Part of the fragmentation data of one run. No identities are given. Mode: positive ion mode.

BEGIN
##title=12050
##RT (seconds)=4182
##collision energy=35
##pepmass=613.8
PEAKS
209.1 ... 56
299.4 ... 14
312.2 ... 17
329.5 ... 38
410.3 ... 14
463.9 ... 39
496.2 ... 12
553.1 ... 59
556.7 ... 22
572.3 ... 22
577.5 ... 27
578.4 ... 50
595.3 ... 33
597.0 ... 45
604.6 ... 100
END

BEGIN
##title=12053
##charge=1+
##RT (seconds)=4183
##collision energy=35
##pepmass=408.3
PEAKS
209.0 ... 5
257.1 ... 9
269.2 ... 5
271.4 ... 8
283.3 ... 10
310.2 ... 10
320.6 ... 9
323.4 ... 25
332.2 ... 5
337.3 ... 24
349.2 ... 5
352.5 ... 5
355.3 ... 5
359.4 ... 15
365.7 ... 6
366.9 ... 10
370.3 ... 5
372.3 ... 12
373.2 ... 21
377.9 ... 7
390.4 ... 100
391.3 ... 51
END

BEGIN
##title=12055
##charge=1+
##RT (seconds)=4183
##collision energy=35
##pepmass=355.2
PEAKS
156.8 ... 1
179.2 ... 3
195.5 ... 2
217.2 ... 3
219.0 ... 1
225.1 ... 1
243.3 ... 5
255.2 ... 2
257.1 ... 2
261.2 ... 9
262.2 ... 2
281.3 ... 1
291.0 ... 2
293.2 ... 2
295.1 ... 3
309.2 ... 5
311.0 ... 2
313.2 ... 4
313.8 ... 35
331.5 ... 5
337.3 ... 100
338.5 ... 2
END

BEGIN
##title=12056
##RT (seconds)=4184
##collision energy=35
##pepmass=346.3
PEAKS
212.9 ... 15
223.3 ... 20
235.1 ... 49
241.0 ... 96
258.0 ... 100
293.3 ... 32
310.2 ... 47
315.1 ... 15
327.9 ... 87
329.0 ... 77
END

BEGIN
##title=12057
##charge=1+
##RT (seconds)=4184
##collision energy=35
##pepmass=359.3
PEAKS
205.1 ... 2
223.0 ... 2
233.3 ... 2
247.2 ... 3
251.2 ... 11
254.9 ... 7
265.4 ... 4
267.7 ... 3
275.1 ... 2
292.4 ... 2
295.1 ... 2
310.1 ... 4
315.5 ... 5
318.5 ... 3
323.3 ... 16
324.2 ... 4
327.2 ... 4
331.2 ... 3
338.9 ... 2
341.1 ... 100
342.2 ... 7
350.4 ... 2
END

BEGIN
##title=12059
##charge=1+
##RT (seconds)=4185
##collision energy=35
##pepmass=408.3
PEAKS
137.0 ... 12
183.1 ... 8
203.0 ... 12
240.8 ... 17
263.3 ... 8
285.5 ... 9
308.2 ... 7
319.4 ... 13
339.3 ... 8
341.2 ... 29
345.4 ... 15
355.3 ... 9
359.5 ... 15
360.2 ... 7
362.3 ... 23
367.1 ... 20
372.3 ... 46
373.3 ... 7
377.2 ... 9
388.2 ... 17
390.2 ... 100
391.3 ... 45
END

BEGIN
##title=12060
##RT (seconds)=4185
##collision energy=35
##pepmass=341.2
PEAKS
108.9 ... 3
142.9 ... 2
147.1 ... 5
157.2 ... 1
173.0 ... 3
190.9 ... 1
193.2 ... 3
197.2 ... 1
203.2 ... 3
210.9 ... 5
214.3 ... 4
217.2 ... 2
223.0 ... 2
225.3 ... 1
245.2 ... 2
247.4 ... 8
295.2 ... 2
296.2 ... 2
299.0 ... 1
305.4 ... 3
313.3 ... 2
323.3 ... 100
END

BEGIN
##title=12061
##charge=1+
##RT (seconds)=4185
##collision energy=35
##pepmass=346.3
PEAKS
155.1 ... 34
160.9 ... 21
169.3 ... 53
187.4 ... 17
189.3 ... 19
226.0 ... 31
231.3 ... 13
235.3 ... 15
241.6 ... 16
253.2 ... 13
268.9 ... 31
274.1 ... 16
275.3 ... 96
286.4 ... 13
293.5 ... 14
306.6 ... 15
308.2 ... 24
310.7 ... 100
327.6 ... 20
328.2 ... 58
329.2 ... 63
345.9 ... 25
END

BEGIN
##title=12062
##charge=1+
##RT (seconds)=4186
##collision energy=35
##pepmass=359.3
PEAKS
108.8 ... 2
121.0 ... 5
123.1 ... 2
187.2 ... 3
189.1 ... 2
198.6 ... 2
247.4 ... 4
251.2 ... 19
259.0 ... 2
265.2 ... 7
268.9 ... 3
271.0 ... 2
273.0 ... 2
305.0 ... 2
308.6 ... 2
309.7 ... 10
313.0 ... 3
322.8 ... 3
323.5 ... 6
328.0 ... 6
331.1 ... 3
341.3 ... 100
END

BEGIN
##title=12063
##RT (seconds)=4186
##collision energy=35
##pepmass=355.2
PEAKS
165.1 ... 3
173.2 ... 1
199.1 ... 1
211.4 ... 2
243.3 ... 1
253.3 ... 1
259.0 ... 1
261.1 ... 5
267.5 ... 2
270.5 ... 1
277.3 ... 1
279.3 ... 1
283.2 ... 1
294.1 ... 2
297.4 ... 1
299.2 ... 2
309.2 ... 2
309.8 ... 1
313.9 ... 32
331.5 ... 6
337.3 ... 100
338.1 ... 1
END

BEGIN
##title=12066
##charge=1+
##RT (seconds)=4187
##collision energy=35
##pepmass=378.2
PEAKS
115.2 ... 5
124.8 ... 7
144.6 ... 44
152.0 ... 5
156.9 ... 18
165.1 ... 11
166.8 ... 6
179.5 ... 9
183.0 ... 7
196.9 ... 17
201.3 ... 8
204.9 ... 9
207.2 ... 10
221.0 ... 7
265.1 ... 5
307.3 ... 11
315.3 ... 6
329.1 ... 14
343.0 ... 26
347.0 ... 6
360.4 ... 100
361.4 ... 22
END

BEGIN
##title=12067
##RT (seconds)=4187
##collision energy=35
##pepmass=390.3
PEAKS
137.1 ... 14
156.7 ... 5
199.1 ... 17
200.8 ... 11
255.1 ... 4
259.5 ... 6
323.3 ... 13
337.4 ... 8
341.2 ... 100
355.2 ... 76
359.3 ... 21
369.4 ... 23
372.9 ... 93
END

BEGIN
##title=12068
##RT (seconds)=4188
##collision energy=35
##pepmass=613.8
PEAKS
211.6 ... 10
267.2 ... 15
434.8 ... 17
439.4 ... 23
469.2 ... 17
528.0 ... 13
529.2 ... 8
533.2 ... 19
535.3 ... 19
559.9 ... 17
577.3 ... 48
595.1 ... 39
596.9 ... 100
END

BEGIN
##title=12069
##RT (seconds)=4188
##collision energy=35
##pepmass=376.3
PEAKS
127.0 ... 6
170.6 ... 7
181.3 ... 10
182.8 ... 14
218.0 ... 10
223.2 ... 7
233.2 ... 14
246.1 ... 21
257.0 ... 6
271.1 ... 9
277.4 ... 4
296.5 ... 14
302.3 ... 20
312.2 ... 3
313.3 ... 9
319.8 ... 22
327.2 ... 20
331.0 ... 21
334.9 ... 51
341.2 ... 74
358.5 ... 100
359.3 ... 29
END

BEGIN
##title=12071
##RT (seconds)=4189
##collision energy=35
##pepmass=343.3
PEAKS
219.1 ... 1
251.1 ... 2
283.3 ... 2
307.4 ... 3
308.5 ... 2
325.3 ... 100
326.6 ... 3
END

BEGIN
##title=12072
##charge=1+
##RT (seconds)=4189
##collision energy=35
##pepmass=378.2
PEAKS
109.2 ... 20
120.9 ... 21
123.3 ... 16
142.4 ... 21
144.7 ... 14
147.1 ... 14
154.9 ... 22
160.2 ... 16
164.9 ... 21
183.3 ... 17
215.2 ... 14
216.7 ... 13
232.1 ... 15
267.2 ... 14
295.4 ... 16
304.3 ... 13
314.9 ... 19
342.4 ... 65
343.2 ... 15
357.8 ... 36
360.4 ... 100
361.0 ... 89
END

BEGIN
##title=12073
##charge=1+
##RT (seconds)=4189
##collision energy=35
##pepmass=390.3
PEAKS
119.1 ... 4
153.0 ... 5
159.1 ... 6
226.4 ... 3
260.2 ... 4
263.6 ... 3
270.8 ... 3
291.3 ... 15
301.9 ... 4
307.0 ... 4
312.7 ... 6
316.3 ... 4
332.0 ... 4
333.6 ... 5
337.5 ... 3
341.3 ... 100
344.7 ... 5
352.3 ... 3
355.1 ... 77
359.1 ... 41
372.4 ... 34
373.2 ... 44
END

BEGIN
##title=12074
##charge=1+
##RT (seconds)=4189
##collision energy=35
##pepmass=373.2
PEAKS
181.3 ... 5
221.0 ... 3
244.3 ... 3
253.1 ... 2
263.5 ... 3
266.6 ... 4
271.0 ... 3
279.2 ... 12
281.2 ... 5
287.4 ... 3
302.7 ... 4
326.2 ... 8
327.3 ... 6
328.1 ... 2
329.3 ... 4
331.7 ... 4
337.4 ... 15
343.3 ... 2
345.5 ... 3
351.7 ... 5
355.2 ... 100
356.0 ... 7
END

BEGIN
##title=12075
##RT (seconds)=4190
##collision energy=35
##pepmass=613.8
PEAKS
216.8 ... 100
244.5 ... 56
324.4 ... 38
384.9 ... 34
394.4 ... 49
409.0 ... 34
535.4 ... 26
571.1 ... 53
598.4 ... 55
END

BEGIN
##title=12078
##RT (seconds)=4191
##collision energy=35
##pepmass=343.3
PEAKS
110.8 ... 3
134.7 ... 4
137.1 ... 1
153.0 ... 5
235.5 ... 1
273.1 ... 5
276.2 ... 7
287.0 ... 1
307.3 ... 5
310.7 ... 3
311.5 ... 2
325.4 ... 100
326.2 ... 4
END

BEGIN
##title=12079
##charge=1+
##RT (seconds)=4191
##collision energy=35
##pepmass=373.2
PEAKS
149.0 ... 4
159.1 ... 8
201.2 ... 12
225.1 ... 3
243.2 ... 4
259.4 ... 8
261.3 ... 6
273.2 ... 5
279.3 ... 11
281.4 ... 19
301.4 ... 4
309.1 ... 3
310.0 ... 7
315.1 ... 9
316.0 ... 3
327.3 ... 11
332.1 ... 5
337.4 ... 25
338.5 ... 9
345.4 ... 4
346.9 ... 6
355.1 ... 100
END

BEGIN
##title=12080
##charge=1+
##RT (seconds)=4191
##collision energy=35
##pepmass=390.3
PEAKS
148.6 ... 8
165.2 ... 6
174.1 ... 3
199.4 ... 4
213.0 ... 4
217.2 ... 3
219.0 ... 3
277.1 ... 4
291.1 ... 4
319.3 ... 3
337.5 ... 6
341.3 ... 100
349.1 ... 8
353.1 ... 5
354.6 ... 4
355.3 ... 63
358.7 ... 23
359.3 ... 6
370.9 ... 6
372.2 ... 31
373.1 ... 46
379.1 ... 3
END

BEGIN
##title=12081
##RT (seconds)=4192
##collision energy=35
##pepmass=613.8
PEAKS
226.8 ... 30
270.3 ... 20
325.2 ... 13
329.9 ... 20
341.4 ... 27
381.4 ... 20
442.6 ... 14
465.1 ... 21
470.3 ... 31
491.1 ... 26
497.5 ... 14
499.2 ... 15
552.9 ... 57
554.1 ... 15
567.5 ... 17
569.3 ... 26
577.6 ... 23
579.4 ... 91
582.8 ... 13
594.0 ... 36
595.3 ... 57
596.6 ... 100
END

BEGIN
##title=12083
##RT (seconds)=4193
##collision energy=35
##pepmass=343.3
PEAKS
165.3 ... 1
247.2 ... 2
297.2 ... 1
301.0 ... 2
302.0 ... 2
319.8 ... 2
325.2 ... 100
325.9 ... 2
333.7 ... 1
END

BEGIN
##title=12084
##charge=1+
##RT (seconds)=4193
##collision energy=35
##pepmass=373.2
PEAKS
177.2 ... 22
187.2 ... 6
242.8 ... 20
263.6 ... 11
279.2 ... 41
285.4 ... 8
299.3 ... 9
313.3 ... 8
327.0 ... 25
332.1 ... 54
336.6 ... 17
337.4 ... 65
355.0 ... 100
356.6 ... 4
359.8 ... 18
364.0 ... 29
END

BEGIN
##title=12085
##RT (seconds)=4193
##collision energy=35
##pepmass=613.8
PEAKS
308.3 ... 24
309.7 ... 52
484.3 ... 12
497.0 ... 10
539.2 ... 42
541.9 ... 8
553.5 ... 75
567.3 ... 78
592.0 ... 100
595.1 ... 36
596.4 ... 31
597.3 ... 22
END

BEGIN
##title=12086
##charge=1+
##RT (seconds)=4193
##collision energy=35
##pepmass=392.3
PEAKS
125.0 ... 22
126.0 ... 22
149.0 ... 68
149.9 ... 49
167.2 ... 15
201.3 ... 16
205.1 ... 10
222.3 ... 28
261.0 ... 18
264.2 ... 13
265.4 ... 19
279.2 ... 51
280.1 ... 94
318.2 ... 16
331.5 ... 12
343.5 ... 100
357.2 ... 37
361.1 ... 32
369.2 ... 12
374.1 ... 49
375.3 ... 23
383.3 ... 24
END

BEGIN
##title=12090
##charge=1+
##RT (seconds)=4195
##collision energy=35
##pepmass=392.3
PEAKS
115.1 ... 12
119.2 ... 8
146.9 ... 6
149.0 ... 28
150.1 ... 14
152.9 ... 4
163.2 ... 14
166.9 ... 7
261.8 ... 11
275.5 ... 18
280.0 ... 39
283.0 ... 10
334.4 ... 6
343.0 ... 100
374.1 ... 42
END

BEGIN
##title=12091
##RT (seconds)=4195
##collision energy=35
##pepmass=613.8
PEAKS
235.2 ... 9
248.8 ... 7
281.2 ... 24
293.4 ... 14
353.7 ... 14
409.2 ... 12
428.3 ... 24
441.5 ... 22
481.2 ... 10
508.5 ... 6
528.7 ... 25
530.5 ... 10
532.2 ... 18
539.3 ... 16
547.8 ... 11
559.8 ... 6
569.4 ... 62
576.6 ... 20
577.5 ... 8
580.7 ... 26
595.1 ... 100
596.1 ... 37
END

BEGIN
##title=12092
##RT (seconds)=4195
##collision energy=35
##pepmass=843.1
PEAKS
367.6 ... 30
484.3 ... 22
630.4 ... 39
743.7 ... 100
755.6 ... 44
806.4 ... 95
825.3 ... 34
END

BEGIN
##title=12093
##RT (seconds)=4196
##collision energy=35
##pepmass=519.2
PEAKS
187.0 ... 73
276.2 ... 46
311.6 ... 48
325.3 ... 50
328.3 ... 28
365.3 ... 15
384.0 ... 25
385.3 ... 55
410.1 ... 100
459.4 ... 65
460.2 ... 54
465.8 ... 52
473.4 ... 57
490.0 ... 51
501.2 ... 60
END

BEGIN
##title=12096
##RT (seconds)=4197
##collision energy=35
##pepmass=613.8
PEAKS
351.2 ... 24
353.3 ... 38
355.1 ... 25
553.5 ... 11
557.7 ... 24
595.8 ... 100
END

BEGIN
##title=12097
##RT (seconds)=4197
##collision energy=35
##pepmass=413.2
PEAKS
235.4 ... 9
254.2 ... 6
270.4 ... 6
271.2 ... 19
291.3 ... 6
296.1 ... 6
297.3 ... 9
301.4 ... 8
311.3 ... 14
313.4 ... 20
325.3 ... 17
327.3 ... 7
339.2 ... 10
349.3 ... 9
352.1 ... 7
353.3 ... 12
364.6 ... 6
366.7 ... 6
369.0 ... 8
377.4 ... 20
395.2 ... 100
403.9 ... 7
END

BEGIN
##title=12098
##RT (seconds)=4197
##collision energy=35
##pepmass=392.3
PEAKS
112.9 ... 15
149.1 ... 93
150.1 ... 55
153.0 ... 18
166.9 ... 30
167.8 ... 20
171.2 ... 21
179.0 ... 19
207.4 ... 20
228.8 ... 15
261.6 ... 24
278.0 ... 16
278.8 ... 34
279.9 ... 84
290.2 ... 28
318.2 ... 16
341.3 ... 19
343.1 ... 72
356.9 ... 100
364.6 ... 31
374.2 ... 20
375.2 ... 43
END

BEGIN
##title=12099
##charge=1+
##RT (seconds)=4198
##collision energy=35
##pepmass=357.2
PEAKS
133.0 ... 1
157.1 ... 2
189.1 ... 1
197.3 ... 1
209.2 ... 2
213.3 ... 2
215.1 ... 1
241.1 ... 3
245.3 ... 6
263.2 ... 2
269.9 ... 1
281.2 ... 1
283.4 ... 2
285.2 ... 2
289.3 ... 1
303.6 ... 2
311.0 ... 2
315.9 ... 5
321.4 ... 11
322.2 ... 1
323.4 ... 1
339.3 ... 100
END

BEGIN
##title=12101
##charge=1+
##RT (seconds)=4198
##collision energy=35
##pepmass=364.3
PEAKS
127.2 ... 16
135.1 ... 12
141.1 ... 22
147.2 ... 8
157.3 ... 10
163.1 ... 10
233.9 ... 10
241.0 ... 9
248.4 ... 12
255.4 ... 8
279.6 ... 14
287.0 ... 15
293.3 ... 16
294.4 ... 27
313.0 ... 15
315.0 ... 9
323.1 ... 22
328.8 ... 32
345.6 ... 33
346.4 ... 100
347.2 ... 62
354.6 ... 22
END

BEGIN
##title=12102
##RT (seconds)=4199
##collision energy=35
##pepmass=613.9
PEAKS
451.1 ... 47
561.6 ... 100
596.5 ... 33
597.8 ... 30
END

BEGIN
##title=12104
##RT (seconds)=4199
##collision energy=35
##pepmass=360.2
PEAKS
137.0 ... 15
149.3 ... 13
163.1 ... 23
195.1 ... 14
209.2 ... 13
211.2 ... 18
212.4 ... 17
237.1 ... 15
239.2 ... 19
249.1 ... 35
274.9 ... 22
289.2 ... 24
293.1 ... 40
307.2 ... 29
310.7 ... 33
311.3 ... 17
324.6 ... 33
325.3 ... 55
329.0 ... 14
341.4 ... 38
342.3 ... 98
343.0 ... 100
END

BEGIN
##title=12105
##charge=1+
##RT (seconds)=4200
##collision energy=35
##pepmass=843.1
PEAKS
643.8 ... 100
END

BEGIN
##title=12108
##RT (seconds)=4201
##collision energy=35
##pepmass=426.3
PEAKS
142.8 ... 16
187.0 ... 12
199.0 ... 7
201.1 ... 13
209.3 ... 12
213.0 ... 8
255.3 ... 8
277.1 ... 7
289.6 ... 18
294.3 ... 9
333.3 ... 7
340.6 ... 19
363.2 ... 8
366.2 ... 11
373.5 ... 17
385.0 ... 13
388.0 ... 21
390.3 ... 12
395.2 ... 10
408.1 ... 99
409.2 ... 100
417.2 ... 10
END

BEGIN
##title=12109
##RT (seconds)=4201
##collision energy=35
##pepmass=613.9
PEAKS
205.1 ... 7
252.3 ... 37
270.2 ... 15
351.2 ... 24
426.2 ... 94
456.3 ... 52
477.5 ... 18
491.1 ... 39
511.3 ... 100
513.4 ... 9
545.2 ... 81
595.6 ... 40
END

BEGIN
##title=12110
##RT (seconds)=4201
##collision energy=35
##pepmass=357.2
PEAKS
157.0 ... 4
185.0 ... 2
187.1 ... 2
189.0 ... 2
203.7 ... 1
220.2 ... 2
233.7 ... 2
237.2 ... 6
245.2 ... 12
257.1 ... 3
263.1 ... 4
290.5 ... 1
294.1 ... 2
299.0 ... 5
313.4 ... 4
316.2 ... 9
321.1 ... 6
338.2 ... 3
339.3 ... 100
340.1 ... 9
357.1 ... 4
END

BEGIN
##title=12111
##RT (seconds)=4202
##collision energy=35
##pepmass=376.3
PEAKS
126.9 ... 9
137.0 ... 7
195.0 ... 51
207.1 ... 19
209.1 ... 6
223.0 ... 7
224.8 ... 16
227.2 ... 9
250.7 ... 12
255.1 ... 6
284.8 ... 12
299.0 ... 14
313.3 ... 23
326.1 ... 6
327.0 ... 29
334.9 ... 42
340.1 ... 17
340.9 ... 48
341.5 ... 46
344.4 ... 22
347.2 ... 9
358.7 ... 100
END

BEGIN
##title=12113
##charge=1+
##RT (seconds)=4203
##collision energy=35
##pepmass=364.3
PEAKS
109.3 ... 22
112.9 ... 18
140.9 ... 29
152.0 ... 26
153.0 ... 15
241.2 ... 18
247.2 ... 17
257.9 ... 15
277.2 ... 42
287.4 ... 30
313.6 ... 43
315.5 ... 14
322.2 ... 24
323.4 ... 24
328.3 ... 45
329.1 ... 36
333.1 ... 38
334.2 ... 16
343.4 ... 41
346.2 ... 100
347.0 ... 46
354.9 ... 22
END

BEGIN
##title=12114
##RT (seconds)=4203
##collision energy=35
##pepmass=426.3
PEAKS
151.5 ... 7
170.9 ... 7
177.0 ... 8
185.4 ... 10
199.2 ... 8
273.4 ... 11
292.1 ... 11
293.5 ... 15
309.0 ... 8
326.2 ... 12
332.1 ... 13
351.3 ... 4
352.6 ... 21
373.9 ... 14
383.3 ... 13
386.3 ... 9
393.8 ... 15
407.4 ... 50
408.2 ... 100
409.2 ... 18
END

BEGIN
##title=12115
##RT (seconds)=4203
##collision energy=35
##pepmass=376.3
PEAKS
122.9 ... 9
137.0 ... 8
154.9 ... 21
168.9 ... 35
247.8 ... 9
255.5 ... 7
291.1 ... 47
313.1 ... 24
315.1 ... 7
324.5 ... 29
327.5 ... 15
331.4 ... 26
341.3 ... 50
345.2 ... 18
358.0 ... 47
358.8 ... 100
359.4 ... 61
360.4 ... 7
END

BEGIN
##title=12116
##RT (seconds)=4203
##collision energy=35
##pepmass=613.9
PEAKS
264.4 ... 13
269.3 ... 57
313.5 ... 35
355.4 ... 36
412.4 ... 16
449.3 ... 100
524.2 ... 14
572.9 ... 27
577.1 ... 52
595.4 ... 42
596.3 ... 80
END

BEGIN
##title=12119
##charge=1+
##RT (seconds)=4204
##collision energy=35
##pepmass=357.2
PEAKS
119.2 ... 2
124.9 ... 1
139.1 ... 1
175.3 ... 1
205.3 ... 5
227.2 ... 6
235.3 ... 2
239.9 ... 2
241.2 ... 1
245.4 ... 5
263.0 ... 2
271.4 ... 2
303.2 ... 6
311.1 ... 2
315.4 ... 8
321.3 ... 45
332.7 ... 2
333.9 ... 2
337.7 ... 3
339.3 ... 100
347.8 ... 4
349.0 ... 4
END

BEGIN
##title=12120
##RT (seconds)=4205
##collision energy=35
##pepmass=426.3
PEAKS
121.1 ... 29
165.6 ... 11
177.2 ... 11
209.9 ... 15
333.4 ... 7
357.5 ... 7
368.5 ... 16
383.8 ... 10
390.8 ... 8
408.2 ... 100
409.3 ... 34
END

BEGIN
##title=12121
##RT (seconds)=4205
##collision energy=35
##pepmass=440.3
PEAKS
239.7 ... 14
259.6 ... 26
281.2 ... 22
331.1 ... 37
335.3 ... 37
353.4 ... 16
387.0 ... 100
391.6 ... 30
393.5 ... 50
394.1 ... 8
396.3 ... 28
405.0 ... 67
408.9 ... 30
421.6 ... 82
422.3 ... 51
424.2 ... 54
END

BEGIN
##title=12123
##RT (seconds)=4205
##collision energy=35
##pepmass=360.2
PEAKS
136.9 ... 7
141.0 ... 8
148.9 ... 12
185.0 ... 7
193.1 ... 9
223.3 ... 6
231.3 ... 7
241.3 ... 7
248.3 ... 7
249.0 ... 14
252.4 ... 8
275.4 ... 11
277.0 ... 8
283.2 ... 9
289.3 ... 20
293.4 ... 14
307.0 ... 16
311.1 ... 13
324.7 ... 27
329.0 ... 19
341.7 ... 33
342.9 ... 100
END

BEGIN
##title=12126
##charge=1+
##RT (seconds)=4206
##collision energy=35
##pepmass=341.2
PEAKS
110.9 ... 4
121.2 ... 7
122.9 ... 3
133.1 ... 3
135.2 ... 6
159.0 ... 3
183.0 ... 2
224.8 ... 1
227.3 ... 5
238.8 ... 2
245.5 ... 8
247.3 ... 2
305.2 ... 6
321.4 ... 6
323.3 ... 100
END

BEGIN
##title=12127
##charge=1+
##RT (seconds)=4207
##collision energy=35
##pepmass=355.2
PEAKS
137.0 ... 1
161.1 ... 1
189.1 ... 2
197.2 ... 1
207.4 ... 2
243.0 ... 2
243.7 ... 2
251.3 ... 2
254.9 ... 4
265.1 ... 1
267.4 ... 4
281.3 ... 2
292.8 ... 4
297.1 ... 4
299.1 ... 1
313.8 ... 28
319.5 ... 2
331.1 ... 1
331.9 ... 3
337.2 ... 100
338.4 ... 2
346.3 ... 2
END

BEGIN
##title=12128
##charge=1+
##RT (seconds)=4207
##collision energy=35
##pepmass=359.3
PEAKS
117.0 ... 2
121.3 ... 4
163.0 ... 3
227.1 ... 4
246.2 ... 3
251.2 ... 12
265.1 ... 9
275.0 ... 2
285.3 ... 2
287.5 ... 8
291.2 ... 3
299.5 ... 8
300.9 ... 4
310.4 ... 5
313.3 ... 3
323.5 ... 2
330.4 ... 2
336.3 ... 4
337.9 ... 2
341.2 ... 100
342.1 ... 3
359.0 ... 2
END

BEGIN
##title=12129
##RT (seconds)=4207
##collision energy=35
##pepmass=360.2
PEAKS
128.0 ... 9
189.3 ... 29
204.9 ... 15
211.2 ... 10
223.0 ... 16
225.1 ... 21
227.1 ... 8
233.2 ... 18
235.1 ... 21
249.2 ... 15
264.5 ... 10
271.3 ... 10
273.8 ... 8
279.2 ... 19
296.3 ... 10
306.7 ... 14
311.1 ... 22
315.4 ... 8
324.7 ... 100
341.5 ... 26
342.2 ... 58
343.1 ... 84
END

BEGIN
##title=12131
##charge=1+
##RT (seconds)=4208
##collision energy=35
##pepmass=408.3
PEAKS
120.9 ... 18
133.1 ... 10
141.0 ... 41
165.1 ... 21
187.0 ... 13
247.1 ... 12
287.0 ... 50
321.4 ... 45
323.1 ... 31
337.3 ... 70
341.7 ... 28
345.1 ... 97
359.0 ... 88
361.6 ... 93
364.4 ... 21
365.4 ... 47
380.4 ... 93
390.4 ... 72
391.3 ... 100
394.0 ... 38
END

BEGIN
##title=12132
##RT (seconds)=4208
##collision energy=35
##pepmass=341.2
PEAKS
108.5 ... 4
122.1 ... 6
163.1 ... 3
166.1 ... 3
175.2 ... 5
181.3 ... 4
187.1 ... 5
221.5 ... 2
227.0 ... 3
230.4 ... 5
241.1 ... 3
245.1 ... 3
247.4 ... 8
256.8 ... 3
285.1 ... 2
295.3 ... 3
300.0 ... 3
305.3 ... 8
310.6 ... 4
313.2 ... 5
323.2 ... 100
324.3 ... 6
END

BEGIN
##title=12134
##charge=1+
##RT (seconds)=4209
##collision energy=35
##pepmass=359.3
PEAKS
127.2 ... 2
170.9 ... 6
183.2 ... 3
203.0 ... 7
205.2 ... 3
251.2 ... 23
253.3 ... 1
265.1 ... 4
291.4 ... 2
296.0 ... 1
303.2 ... 3
310.3 ... 12
317.9 ... 8
323.3 ... 13
329.1 ... 2
339.2 ... 18
341.3 ... 100
END

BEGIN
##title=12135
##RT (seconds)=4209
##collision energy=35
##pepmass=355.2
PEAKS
121.1 ... 1
147.2 ... 2
161.1 ... 3
164.9 ... 3
197.0 ... 1
209.3 ... 2
225.1 ... 2
243.2 ... 4
251.0 ... 2
253.1 ... 2
261.3 ... 2
267.2 ... 3
277.2 ... 1
299.3 ... 2
310.2 ... 2
313.3 ... 4
313.9 ... 40
319.4 ... 2
327.1 ... 4
331.6 ... 2
337.3 ... 100
338.0 ... 2
END

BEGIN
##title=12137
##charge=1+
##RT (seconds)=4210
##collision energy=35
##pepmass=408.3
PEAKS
173.0 ... 8
193.7 ... 7
195.2 ... 8
211.4 ... 10
222.9 ... 9
246.5 ... 12
255.3 ... 21
265.0 ... 7
269.2 ... 11
277.9 ... 9
323.3 ... 10
332.5 ... 22
337.2 ... 39
354.7 ... 31
355.4 ... 11
362.0 ... 9
364.3 ... 20
371.9 ... 22
372.9 ... 24
378.5 ... 14
390.4 ... 100
391.2 ... 44
END

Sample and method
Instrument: LTQ-FT (Thermo Fisher Scientific)
This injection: blank injection
Dataset: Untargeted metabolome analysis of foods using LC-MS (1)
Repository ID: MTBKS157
